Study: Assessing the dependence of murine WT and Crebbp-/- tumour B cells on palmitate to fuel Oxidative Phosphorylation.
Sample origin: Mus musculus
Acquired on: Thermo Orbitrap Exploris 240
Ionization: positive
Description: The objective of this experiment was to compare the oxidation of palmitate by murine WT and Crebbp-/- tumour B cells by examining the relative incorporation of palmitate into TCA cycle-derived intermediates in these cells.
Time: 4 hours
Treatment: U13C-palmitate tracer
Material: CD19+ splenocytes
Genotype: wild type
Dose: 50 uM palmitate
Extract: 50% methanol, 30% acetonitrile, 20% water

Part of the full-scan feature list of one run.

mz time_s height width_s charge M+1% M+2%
98.071 1255 4.1e5 7 - - -
215.094 1258 4.9e4 38 - - -
112.087 1260 7.9e5 28 - - -
219.174 1260 2.0e5 27 1 16 -
195.123 1263 8.0e4 21 - - -
194.085 1265 6.3e5 24 - - -
298.347 1267 9.1e4 27 - - -
212.089 1268 1.1e5 21 - - -
98.071 1272 5.7e5 5 - - -
124.087 1272 2.6e5 6 - - -
110.071 1272 1.2e5 9 - - -
122.071 1272 1.1e5 9 - - -
97.076 1272 4.9e4 7 - - -
103.087 1274 4.3e5 9 - - -
215.094 1274 5.3e4 8 - - -
95.061 1277 6.2e5 9 - - -
212.089 1277 1.0e5 4 - - -
194.085 1282 7.0e5 17 - - -
112.087 1283 1.0e6 22 - - -
124.087 1283 7.1e5 4 - - -
101.071 1283 4.4e5 4 - - -
110.071 1283 2.6e5 6 - - -
126.103 1283 1.7e5 4 - - -
128.082 1283 1.7e5 4 - - -
172.072 1283 1.6e5 6 - - -
140.082 1283 1.3e5 4 - - -
87.055 1283 9.6e4 6 - - -
95.061 1286 6.7e5 19 - - -
195.123 1286 8.3e4 9 - - -
103.087 1288 5.6e5 4 - - -
98.071 1288 2.9e5 4 - - -
212.090 1291 1.4e5 14 - - -
213.101 1291 5.2e4 30 - - -
103.087 1292 9.7e5 4 - - -
101.071 1292 2.8e5 4 - - -
215.094 1294 6.1e4 34 - - -
124.087 1297 4.7e5 3 - - -
101.071 1297 2.9e5 4 - - -
110.071 1297 1.8e5 7 - - -
122.071 1297 1.7e5 5 - - -
